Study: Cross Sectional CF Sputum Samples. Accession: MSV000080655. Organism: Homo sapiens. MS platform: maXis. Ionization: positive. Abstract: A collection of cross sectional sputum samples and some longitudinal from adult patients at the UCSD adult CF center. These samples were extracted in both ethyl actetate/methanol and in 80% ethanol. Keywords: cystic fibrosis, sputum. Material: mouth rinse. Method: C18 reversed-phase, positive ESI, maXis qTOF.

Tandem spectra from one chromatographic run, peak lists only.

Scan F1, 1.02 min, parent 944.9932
945.0033 100
782.4311 78
86.0631 67
301.9225 67
209.0649 66
162.0255 62
366.7121 60
314.7720 59
756.8171 58
125.0256 58
664.5293 58
166.0567 54
424.7886 53
157.0606 52
250.9098 52
374.7234 51
610.5671 48
720.4703 47
610.5024 46
790.4325 46
231.0418 45
636.8226 45

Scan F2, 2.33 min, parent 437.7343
127.0561 100
283.1601 63
155.0548 59
380.2232 37
195.0919 35
284.1644 31
244.1153 29
252.1167 26
147.0548 25
312.1672 25
126.0249 21
186.0978 20
381.2190 19
349.1805 18
367.6872 17
84.0419 16
98.0213 16
149.0544 14
100.0378 13
209.1568 13
344.7018 12
134.9765 12

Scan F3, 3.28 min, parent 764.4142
764.4172 100
550.3139 14
649.3768 13
155.0546 11
747.4018 10
423.7076 9
338.0828 9
84.0419 9
115.0583 9
288.1481 9
240.1134 8
411.2380 8
477.2702 8
323.6587 8
195.0910 8
614.3445 8
270.0983 8
540.2807 8
84.0084 8
120.0534 8
147.0584 8
211.1109 8

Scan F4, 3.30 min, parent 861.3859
861.3839 100
628.3630 16
192.8316 14
127.0549 13
239.1163 13
101.0349 13
765.2516 12
407.3530 12
204.0644 11
814.3185 11
619.8212 11
636.0805 11
850.3734 11
244.1140 11
284.1128 10
593.2724 10
720.3904 10
226.0914 10
823.2604 10
622.7943 10
229.1344 9
733.3980 9

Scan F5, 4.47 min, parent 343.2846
240.2154 100
241.2192 21
183.1499 20
242.2185 16
163.0555 14
184.1544 14
246.0927 12
125.0634 11
109.0699 11
159.9920 11
164.0819 10
97.0335 10
284.9241 10
318.3372 10
275.0973 10
299.2098 9
158.0688 8
200.0878 8
242.9900 7
242.9342 6
127.8944 6

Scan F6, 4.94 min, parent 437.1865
437.1866 100
303.1086 12
243.0767 3
120.0555 2
337.0876 2
119.0554 2
327.7091 2
141.8631 2
255.0710 2
169.0264 2
150.1389 2
109.0720 2
134.9696 2
240.9180 2
338.3459 2
332.8865 2
175.0083 2
259.0650 2
405.8414 2
130.1122 1
372.7247 1
257.8760 1

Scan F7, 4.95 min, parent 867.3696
453.1602 100
454.1635 27
455.1605 11
437.1870 6
453.2239 5
454.2504 3
438.1739 3

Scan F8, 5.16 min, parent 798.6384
184.0494 100
185.0557 17
414.8662 13
437.1887 13
366.7883 12
380.2854 11
425.1124 11
446.8700 11
140.0902 11
582.9940 10
251.1240 10
362.8885 10
438.1967 10
798.6498 10
572.1729 10
591.8641 10
194.9842 9
386.0837 9
343.1166 9
134.9766 9
394.7133 9
759.9320 8

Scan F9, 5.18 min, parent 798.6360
184.0501 100
124.9700 18
116.0522 11
219.1526 11
186.0550 10
485.3034 10
462.9004 9
176.0594 9
798.6359 9
346.0023 8
263.8969 8
351.1913 8
469.3038 8
185.0562 8
545.2872 8
352.9743 8
479.9709 8
151.0467 7
151.8860 7
353.0117 7
767.0009 7
314.0669 7

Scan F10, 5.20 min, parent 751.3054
437.1851 100
337.0938 37
438.1862 31
338.2915 27
338.0949 15
184.0524 15
437.2392 11
339.2894 7
577.5192 7
279.7562 6
363.2783 6
303.1013 5
340.0446 5
470.1997 5
170.0308 5
283.0244 5
333.0787 5
524.3561 5
316.9411 5
185.0538 4
352.1603 4
322.0224 4

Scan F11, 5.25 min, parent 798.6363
184.0495 100
219.1544 40
437.1799 22
185.0530 20
460.8194 19
796.5475 18
798.6347 17
186.0505 17
233.8787 17
455.4836 15
625.1820 15
453.1530 14
534.8782 14
577.7637 14
311.1457 14
795.6434 14
439.1955 13
80.9101 13
134.9857 13
184.0949 13
654.3586 13
302.1606 13

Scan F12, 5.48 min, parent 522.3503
184.0502 100
339.2772 23
124.9702 12
340.2875 11
86.0601 9
185.0547 8
184.0879 7
338.0936 7
342.9433 6
98.9468 6
361.1861 6
465.2256 6
121.8861 6
504.3369 6
258.0914 6
154.9917 5
140.0877 5
383.2567 5
332.9155 5
382.1288 5
389.1755 5
88.0018 5

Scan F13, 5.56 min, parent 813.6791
184.0501 100
207.9777 32
45.0725 16
605.5403 14
292.1099 13
183.2167 13
387.1585 13
630.5585 12
86.0672 12
811.6343 10
204.0671 10
371.1582 10
576.5700 10
549.0164 10
168.0379 10
134.0380 9
254.1638 9
262.2395 9
124.9655 9
519.1073 9
627.5197 9
227.1747 9

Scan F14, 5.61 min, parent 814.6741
184.0505 100
207.9776 33
185.0520 13
812.5281 9
208.0369 8
402.8514 7
434.6664 7
204.0672 7
529.2065 7
490.2911 7
628.5446 7
631.5582 7
142.8643 7
206.1743 7
314.9866 7
578.0460 7
292.0930 6
191.0383 6
814.6755 6
144.0394 6
499.8051 6
532.2750 6

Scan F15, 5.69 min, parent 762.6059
184.0513 100
185.0529 31
577.5175 21
421.3417 17
762.6107 14
137.1010 14
128.9220 13
598.7564 12
329.0422 12
501.1929 12
286.1639 12
372.1648 12
282.9277 12
314.2714 12
494.7118 11
58.0462 11
223.0732 11
237.0089 11
392.9302 11
239.0640 10
260.9309 10
382.9612 10

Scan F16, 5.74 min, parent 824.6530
184.0500 100
164.9695 10
185.0506 10
194.9798 10
86.0575 10
124.9736 9
421.1905 9
111.9631 9
217.1650 9
246.0085 9
129.0687 8
186.0696 8
315.0012 8
730.2300 8
820.5927 8
159.0904 8
235.0936 8
100.1254 8
262.2459 8
290.9355 8
822.4866 8
617.5709 8

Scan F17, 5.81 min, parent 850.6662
184.0501 100
850.6643 18
320.1344 13
146.9536 12
794.6054 12
847.6292 11
177.0843 10
250.0694 10
271.1512 10
493.1340 10
138.0243 10
237.0913 10
432.1994 10
807.9949 10
443.8279 9
603.5225 9
662.0955 9
296.9580 9
408.9791 9
204.0642 9
413.1386 9
796.5988 9

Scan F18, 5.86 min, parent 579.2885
301.1273 100
302.1318 18
303.1339 11
319.1423 4

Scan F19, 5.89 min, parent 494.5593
494.5607 100
301.1300 21
189.0922 15
90.9438 15
297.0919 14
232.0007 14
236.0702 13
288.0671 13
208.9470 13
447.1768 13
418.2867 12
196.0725 12
279.0154 12
135.0112 12
104.0736 12
156.0630 11
458.1608 11
244.8562 10
270.2911 10
361.1767 9
396.1562 9
491.4011 9

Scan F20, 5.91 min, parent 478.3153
478.3156 100
434.2558 23
200.1778 19
353.4301 15
301.1283 15
305.0393 14
80.9101 14
467.7460 14
204.0756 13
402.4843 13
419.2343 13
435.2468 13
341.3012 13
190.9861 12
337.0934 12
341.3474 12
259.0714 12
293.2152 11
363.1724 11
225.0909 11
449.2745 11
208.8693 11

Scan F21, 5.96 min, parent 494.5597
494.5623 100
491.3085 16
258.1412 12
322.1119 11
258.8156 11
133.0591 10
301.9156 10
380.2737 10
203.1594 10
164.8878 9
242.2252 9
492.5343 9
175.0031 8
128.9219 8
301.1250 7
247.0824 7
308.0921 7
280.0957 7
433.2419 7
160.9769 6
290.0038 6
151.0834 6

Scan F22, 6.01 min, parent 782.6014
219.1547 100
184.0490 69
361.2629 48
337.2653 32
420.3127 29
220.1580 27
337.3081 20
341.2917 20
641.5795 17
339.2766 17
782.5925 15
631.4208 15
363.2639 15
389.2925 15
643.5978 15
780.5816 14
81.0300 13
362.2633 13
640.5550 13
448.3434 12
109.0284 12
340.3307 12

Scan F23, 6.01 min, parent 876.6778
184.0491 100
603.5203 14
185.0528 14
876.6821 11
183.9143 10
283.0064 10
337.1074 10
134.9767 9
874.6625 9
270.9647 9
256.8044 9
821.7033 9
576.2931 9
810.6234 9
873.6714 8
547.2198 8
654.8827 8
821.6635 8
300.2148 8
304.9698 8
762.5587 8
537.7881 7

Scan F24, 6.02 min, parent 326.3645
326.3657 100
186.2003 51
135.0505 8
170.9915 7
187.2057 7
185.1811 6
105.0374 6
218.0507 6
157.8789 6
188.2074 6
183.8631 5
136.9822 5
111.0413 4
324.2955 4
287.7971 3
310.3329 3
185.0729 3

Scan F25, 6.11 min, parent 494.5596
494.5590 100
270.3029 10
491.4358 6
396.2033 5
243.2657 5
320.3147 5
131.0209 4
194.0868 4
189.1030 4
388.0898 4
242.2646 4
271.2657 4
155.0461 4
271.2264 4
265.0542 4
139.0072 3
172.0016 3
355.7546 3
268.2812 3
418.3033 3
270.2647 3
322.3185 3

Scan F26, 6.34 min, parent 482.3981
480.5423 100
223.0428 20
256.2802 17
301.0424 15
226.0212 14
337.0925 14
225.0221 13
256.2424 13
228.1374 11
242.2775 11
266.2595 10
286.9880 10
95.0455 10
89.0235 10
172.0720 10
237.0055 9
243.2315 9
150.0682 9
133.0544 9
443.1705 8
313.7883 8
82.9061 8

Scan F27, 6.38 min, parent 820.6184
184.0502 100
761.5434 31
820.6189 28
762.5437 14
762.5362 11
818.6036 10
185.0514 8
146.9559 7
763.5471 6
794.5958 6
816.6838 5
481.5401 5
637.5534 5
196.0502 5
617.5773 5
760.5417 5
307.1088 5
631.5630 5
124.9656 5
152.0797 5
159.1481 5
179.0850 5

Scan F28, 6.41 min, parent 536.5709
536.5715 100
282.2639 28
299.2821 11
534.4741 9
199.0682 8
284.2748 8
88.0384 8
256.2695 8
299.0414 8
326.3358 8
81.0283 7
341.1786 7
447.9084 7
502.3237 7
85.0605 6
140.1160 6
298.2134 6
516.4656 6
215.1073 6
180.0842 6
280.2221 6
337.0928 6

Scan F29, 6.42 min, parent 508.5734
508.5715 100
381.3145 15
133.0591 14
427.3120 12
339.2608 11
154.1290 11
448.3040 10
456.8510 10
358.2869 10
254.2811 10
325.9050 9
408.1637 9
410.2105 9
426.3133 9
234.1283 9
270.2939 9
365.9434 9
309.2761 9
493.3242 8
506.5550 8
487.4560 8
239.2207 8

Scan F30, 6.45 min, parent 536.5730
536.5705 100
282.2628 49
283.2697 26
284.2771 24
284.2365 13
134.9778 12
299.2932 12
210.0519 12
133.0544 11
102.0588 11
300.2802 11
199.0232 10
393.3121 10
253.2517 10
465.1140 10
172.0512 10
147.0872 10
225.0908 9
281.2760 9
346.9716 9
532.1142 9
534.3084 9

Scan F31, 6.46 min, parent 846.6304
184.0502 100
846.6353 12
789.5601 10
787.5507 9
788.5435 8
844.6251 7
226.9369 7
752.5240 7
337.0918 6
590.5488 6
640.6001 5
184.0958 5
184.0087 5
463.5205 5
641.5884 5
203.0742 5
357.8914 5
479.1086 5
185.0539 5
665.6298 5
90.0980 4
99.0082 4

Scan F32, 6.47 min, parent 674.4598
323.1723 100
267.1068 94
433.1789 46
471.2295 37
527.2947 29
415.1666 28
489.2403 26
324.1767 25
268.1091 16
219.1536 15
434.1789 14
545.3054 13
472.2327 11
473.2330 9
528.2965 9
416.1689 7
379.2361 7
163.0860 5
529.2963 5
546.3172 5
417.1720 5
267.1445 4

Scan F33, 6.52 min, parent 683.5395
353.2552 100
354.2573 34
251.0787 10
680.4212 10
308.1271 9
681.4209 8
669.3273 7
269.0811 7
355.2496 7
369.1794 7
608.3864 7
649.8362 7
269.1143 6
325.1500 6
613.2808 6
679.4054 6
346.3649 5
607.3864 5
225.0314 5
460.2781 5
309.1364 5
557.1949 5

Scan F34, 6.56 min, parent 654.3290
581.2393 100
637.3071 58
525.1727 48
526.1722 27
638.3123 23
583.2459 22
337.0053 15
639.3262 14
147.0922 14
107.0524 13
324.1825 13
323.1792 12
582.2460 12
469.1253 11
394.0659 11
60.0439 11
582.3422 11
459.3402 10
287.1871 10
286.2008 10
507.2592 10
341.1566 10

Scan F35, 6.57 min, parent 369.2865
369.2819 100
324.3093 86
99.0439 40
165.0002 39
213.1001 38
367.2033 37
191.9270 34
271.1547 34
96.0565 33
284.2870 30
193.1049 29
209.1425 28
214.0764 27
282.2559 27
325.3168 25
166.0695 24
170.1373 24
212.0479 24
367.3939 24
282.3127 23
240.1041 17

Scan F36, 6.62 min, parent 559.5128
559.5108 100
95.0515 14
425.4526 13
160.1078 12
504.5050 12
219.1355 12
249.0991 12
177.0951 11
247.0793 11
299.2340 11
122.0487 11
261.0594 11
150.0319 10
270.2715 10
557.5737 10
249.1336 10
422.2562 9
390.1686 9
273.0470 8
216.9103 8
333.2133 8
523.4102 8

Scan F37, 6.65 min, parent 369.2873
369.2864 100
324.3109 85
256.0914 50
324.1955 47
138.0338 46
283.2957 43
83.0458 41
196.9532 41
241.1080 38
217.0772 36
203.0659 29
364.6782 29
273.1225 26
312.3184 26
256.1137 23
58.9362 19

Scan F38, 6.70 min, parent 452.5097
452.5099 100
100.0418 17
228.2111 14
175.9694 14
450.2463 12
256.2498 12
348.1539 12
216.2547 11
119.0489 11
271.2724 11
252.0572 11
362.7406 10
200.1805 10
116.0843 10
157.0630 10
130.0940 9
363.2140 9
402.3686 8
212.1056 8
257.2602 8
424.4319 8
195.0742 7

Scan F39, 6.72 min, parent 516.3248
516.3235 100
266.1226 92
202.0998 59
456.2989 43
404.1939 41
249.1116 34
344.1732 30
248.1135 29
220.1123 26
405.1872 25
267.1255 20
230.1047 19
457.2999 19
149.0339 18
268.1251 14
175.0900 14
118.0357 13
135.0366 12
123.0149 12
177.0712 12
223.1095 12
232.1067 12

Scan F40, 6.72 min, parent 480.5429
480.5426 100
228.2144 6
244.1224 5
256.2869 5
242.2619 5
419.2343 5
137.9543 4
270.3041 4
222.0972 4
282.2959 4
458.9865 4
478.4824 4
478.2998 4
240.2149 3
377.2558 3
464.5141 3
229.2170 3
299.0482 3
253.0303 3
353.2619 3
136.8193 3
228.2449 3

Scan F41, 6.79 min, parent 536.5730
536.5720 100
282.2638 25
284.2794 15
281.2828 6
283.2617 5
299.2880 5
284.3055 4
177.0897 4
534.5604 4
76.9978 3
300.2933 3
478.1042 3
285.2823 3
338.3240 3
520.5668 3
135.0158 3
165.0384 3
110.0753 3
280.0191 3
134.0334 3
254.2304 3
97.0668 3

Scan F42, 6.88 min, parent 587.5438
587.5491 100
270.2529 17
181.0806 17
475.3064 16
413.1264 14
209.1307 14
566.4897 14
267.2402 14
291.1523 13
585.8430 13
475.4950 13
284.1123 12
520.2579 12
266.0876 12
434.2227 12
404.3127 12
264.2553 12
297.2629 12
295.0665 11
568.5592 11
585.5255 11
161.1256 11

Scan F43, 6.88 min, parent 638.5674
339.2784 100
121.0712 27
636.3942 27
320.1365 22
274.1285 18
340.2817 16
621.3059 16
635.3774 15
597.2488 15
284.2505 15
577.4052 14
97.0692 13
273.8817 13
257.1262 13
410.2759 13
565.2980 13
270.2908 12
292.1494 12
251.0695 12
79.0178 12
341.3178 11
95.0514 11

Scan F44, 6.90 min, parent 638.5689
339.2775 100
340.2827 56
95.0456 23
251.0719 23
109.0686 21
274.1287 18
302.1317 18
575.3601 18
163.1282 17
337.1548 16
216.1115 15
325.1517 15
576.3456 15
380.2271 15
222.8682 14
603.5349 14
265.2325 13
127.0122 13
283.2453 13
340.2208 13
247.2236 13
166.0668 12

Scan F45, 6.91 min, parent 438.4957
438.4971 100
305.1643 11
214.1926 10
254.2652 10
85.0641 10
352.1754 9
214.2334 8
241.0939 8
195.1048 8
424.3050 8
337.1658 7
176.0118 7
228.2097 7
372.1454 7
186.1075 7
228.1737 7
287.0489 7
323.1723 7
354.3575 7
190.1489 6
270.2975 6
284.2801 6

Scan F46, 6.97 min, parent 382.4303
382.4308 100
324.3129 11
197.0393 8
130.1256 7
189.0263 7
214.2389 7
380.3156 6
338.3235 6
99.0080 6
113.0999 6
349.2300 6
270.3055 5
213.7706 4
85.0658 4
91.0157 4
322.1470 4
339.2858 3

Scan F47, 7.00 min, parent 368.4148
368.4152 100
308.2803 22
200.1806 16
123.0126 15
213.0924 14
325.3134 14
107.0194 14
102.0607 13
211.0615 13
324.3158 12
200.0483 11
172.1503 11
180.1160 11
235.0965 10
296.2732 10
199.1494 9
285.3133 9
326.3248 9
190.0940 8
366.2322 8
229.0965 7
284.2766 7

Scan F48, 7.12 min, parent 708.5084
551.3225 100
607.3885 91
495.2567 58
663.4496 53
643.5276 40
552.3270 35
664.4509 24
608.3889 22
496.2750 22
365.8408 16
644.5513 15
607.5122 15
329.3560 14
706.5211 13
132.9559 13
90.9385 13
181.0326 13
665.4564 12
173.1249 12
637.5502 12
706.4350 12
114.0580 12

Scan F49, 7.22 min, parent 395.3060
134.0666 100
150.0035 42
123.0060 40
135.0699 39
265.2420 39
96.0545 36
122.0442 36
102.0567 36
300.9489 36
350.1896 32
380.2269 32
251.1458 31
355.1700 31
184.0114 30
114.0600 28
128.1598 28
200.1833 28
163.0850 27
393.2175 27
134.9719 27
246.1519 26
360.2534 26

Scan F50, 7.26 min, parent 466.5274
466.5276 100
242.2641 11
210.0937 9
270.3015 5
194.8631 4
447.1930 4
242.3053 4
448.5224 4
69.0333 3
133.0567 3
199.0876 3
84.9925 3
89.0252 3
391.3431 3
228.2125 3
398.8708 3
212.0968 3
243.2687 3
150.0581 3
182.0879 3
243.2470 3
254.2238 3

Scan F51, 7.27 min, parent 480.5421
480.5417 100
256.2455 10
228.2099 7
188.8981 7
299.0470 7
477.4650 7
478.5472 7
132.0722 6
173.0593 6
153.0245 6
87.0083 6
181.1314 6
214.2419 6
367.1967 6
149.1003 6
306.1581 6
301.0418 6
473.8058 6
478.3644 6
242.2640 5
243.8210 5
253.0525 5

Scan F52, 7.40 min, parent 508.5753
508.5752 100
256.2792 6
242.2599 6
506.5569 5
270.2969 5
95.0496 4
282.2651 4
98.0588 4
146.0741 4
133.9943 4
172.1453 4
505.5139 4
463.2428 4
228.2489 4
190.0778 4
177.0951 4
324.3208 4
371.1478 3
469.2567 3
506.2927 3
274.2606 3
349.1825 3

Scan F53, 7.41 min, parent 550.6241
550.6251 100
298.3276 10
369.0495 10
441.5405 10
89.0234 9
298.3715 9
218.8913 9
364.1925 9
119.0707 8
253.1001 8
271.2981 8
296.8945 8
506.5611 8
228.2129 8
532.5526 8
47.9460 8
87.9459 8
278.2688 8
192.1144 7
175.1189 7
355.0542 7
535.5549 7

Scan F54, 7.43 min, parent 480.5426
480.5405 100
194.0986 28
299.0520 26
256.2438 23
225.0207 18
88.0411 14
222.0898 14
268.1254 14
291.1054 14
330.9456 14
240.1166 14
391.7373 14
437.4778 14
184.1789 13
178.1021 13
275.9160 13
176.0780 13
95.0457 13
227.0731 13
396.2040 13
324.3138 12
436.4758 12

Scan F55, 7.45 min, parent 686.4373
686.4359 100
617.5049 17
225.0253 17
239.0855 14
665.4609 13
431.0970 12
217.1651 11
552.2819 10
315.2621 9
359.0083 9
360.0105 9
397.2965 9
617.4377 9
125.0567 9
167.0301 9
541.7649 9
185.8527 9
341.0155 9
354.8855 9
553.0156 9
610.3598 9
684.3778 9

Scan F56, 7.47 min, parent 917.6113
415.1613 100
527.2975 86
581.2391 62
637.2949 44
471.2319 43
693.3552 38
619.2880 33
675.3475 31
494.5619 29
582.2421 25
563.2274 21
283.0176 21
528.3008 21
695.3745 21
416.1674 18
226.9321 18
731.4096 17
472.2391 17
410.4599 16
917.6222 16
184.0502 15
379.1538 14

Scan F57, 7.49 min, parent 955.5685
955.5690 100
466.5254 25
819.4991 17
146.9546 14
361.2615 14
617.5045 14
368.1674 14
348.9035 13
363.1646 13
337.2605 12
811.3249 12
313.2462 12
604.5338 12
365.2589 12
627.5452 12
522.6003 11
640.8918 11
812.5999 11
216.9100 11
508.5714 11
837.6768 11
135.8279 10

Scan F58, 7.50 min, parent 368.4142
368.4137 100
162.0405 17
127.0090 16
236.7638 15
324.3178 14
164.0538 12
239.1344 11
198.1098 10
282.3324 10
311.1176 10
99.0081 9
340.3746 9
200.2114 9
255.1026 8
200.8928 8
191.9984 8
184.8618 7
272.1374 6
366.3425 5

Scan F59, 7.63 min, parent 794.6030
184.0500 100
606.5506 54
605.5429 47
604.5305 16
607.5541 15
185.0531 14
794.6113 13
735.5353 10
341.2883 10
186.0541 9
737.5234 9
265.2342 8
146.9542 8
736.5350 8
603.5332 8
589.5529 7
790.6087 7
339.2784 7
86.0579 7
352.2771 6
194.9828 6
97.0628 5

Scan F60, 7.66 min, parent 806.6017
184.0507 100
361.2656 49
362.2672 35
605.5452 32
146.9540 27
667.6057 27
627.5330 20
363.2833 19
751.5079 18
245.2075 17
81.0335 17
387.2612 17
355.3197 16
409.9364 16
86.0611 16
106.0424 15
469.3163 14
460.8022 14
785.3926 14
186.0433 14
495.5648 13
94.0381 13
